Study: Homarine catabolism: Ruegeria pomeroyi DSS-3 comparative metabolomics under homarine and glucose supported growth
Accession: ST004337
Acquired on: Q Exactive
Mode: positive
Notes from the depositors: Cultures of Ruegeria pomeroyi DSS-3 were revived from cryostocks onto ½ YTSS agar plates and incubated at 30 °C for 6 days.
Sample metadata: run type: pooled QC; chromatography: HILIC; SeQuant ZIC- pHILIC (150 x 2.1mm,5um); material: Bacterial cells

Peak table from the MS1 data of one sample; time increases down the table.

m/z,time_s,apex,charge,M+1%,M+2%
246.2428,639,1.3e4,-,-,-
128.9536,639,9.3e4,-,-,-
60.0673,639,2.2e4,-,-,-
167.1067,640,1.5e4,-,-,-
452.8809,641,1.4e4,-,-,-
137.9839,642,1.8e4,-,-,-
263.0738,643,3.0e4,-,-,-
416.8469,643,2.8e4,-,-,-
294.8770,643,1.8e4,-,-,-
630.8478,643,1.6e4,-,-,-
160.0605,643,1.4e4,-,-,-
159.1574,644,1.8e4,-,-,-
188.0554,646,2.0e4,-,-,-
556.8420,646,1.7e4,-,-,-
232.0193,647,5.1e4,-,-,-
210.0373,647,4.3e4,-,-,-
401.8870,647,2.1e4,-,-,-
334.0984,647,1.7e4,-,-,-
245.1495,647,1.4e4,-,-,-
312.1165,648,7.4e4,-,-,-
279.9026,648,1.5e4,-,-,-
360.1500,649,1.9e4,-,-,-
332.1620,649,1.8e4,-,-,-
294.9724,649,1.6e4,-,-,-
247.9932,649,1.3e4,-,-,-
574.8520,650,1.7e4,-,-,-
115.1233,651,2.3e4,-,-,-
366.1088,651,1.4e4,-,-,-
180.1210,651,1.3e4,-,-,-
136.9709,652,2.1e4,-,-,-
338.8698,652,2.0e4,-,-,-
245.0785,652,1.8e4,-,-,-
84.9119,652,1.7e4,-,-,-
210.9979,652,1.6e4,-,-,-
360.1802,652,1.4e4,-,-,-
244.0793,653,3.5e4,-,-,-
169.0860,653,1.3e4,-,-,-
157.0738,654,1.7e4,-,-,-
304.2481,654,1.4e4,-,-,-
164.0069,654,1.4e4,-,-,-
62.9825,655,5.3e4,-,-,-
399.8910,655,2.5e4,-,-,-
680.4802,655,1.3e4,-,-,-
149.0597,656,2.1e4,-,-,-
134.0966,656,1.6e4,-,-,-
180.1020,656,1.7e4,-,-,-
76.0400,656,1.7e4,-,-,-
103.9560,656,1.6e4,-,-,-
110.0716,657,1.0e5,-,-,-
140.0819,657,1.0e5,-,-,-
126.1028,657,1.0e5,-,-,-
122.0715,657,9.8e4,-,-,-
126.0664,657,8.3e4,-,-,-
109.0764,657,7.6e4,-,-,-
103.0870,657,7.4e4,-,-,-
137.0823,657,7.2e4,-,-,-
136.0869,657,7.0e4,-,-,-
131.0817,657,6.1e4,-,-,-
145.0971,657,6.0e4,-,-,-
151.0973,657,4.8e4,-,-,-
99.0922,657,4.0e4,-,-,-
141.0739,657,3.9e4,-,-,-
139.0867,657,3.7e4,-,-,-
156.0768,657,3.4e4,-,-,-
198.1236,657,3.1e4,-,-,-
137.1155,657,3.0e4,-,-,-
153.0771,657,2.6e4,-,-,-
91.0588,657,2.5e4,-,-,-
208.1697,657,2.4e4,-,-,-
173.1286,657,2.2e4,-,-,-
210.0583,657,1.9e4,-,-,-
89.0715,658,9.6e4,-,-,-
102.0666,658,8.1e4,-,-,-
117.0662,658,8.1e4,-,-,-
87.0559,658,7.2e4,-,-,-
85.0766,658,7.1e4,-,-,-
134.1005,658,6.4e4,-,-,-
146.0924,658,6.3e4,-,-,-
176.1394,658,5.1e4,-,-,-
76.0764,658,4.5e4,-,-,-
128.0820,658,4.1e4,-,-,-
100.0510,658,3.7e4,-,-,-
72.0451,658,2.0e4,-,-,-
173.0921,658,1.8e4,-,-,-
85.0403,658,1.4e4,-,-,-
355.0739,659,7.1e4,-,-,-
377.0558,659,3.3e4,-,-,-
155.0426,659,2.2e4,-,-,-
140.0567,660,2.0e4,-,-,-
267.0765,660,2.0e4,-,-,-
105.0679,660,2.0e4,-,-,-
130.0779,660,1.8e4,-,-,-
256.2270,660,1.6e4,-,-,-
139.1230,661,4.7e4,-,-,-
147.5408,661,3.1e4,-,-,-
245.0955,661,2.6e4,-,-,-
92.0711,661,2.6e4,-,-,-
147.9837,661,1.9e4,-,-,-
111.0394,661,1.8e4,-,-,-
171.0512,662,4.6e4,-,-,-
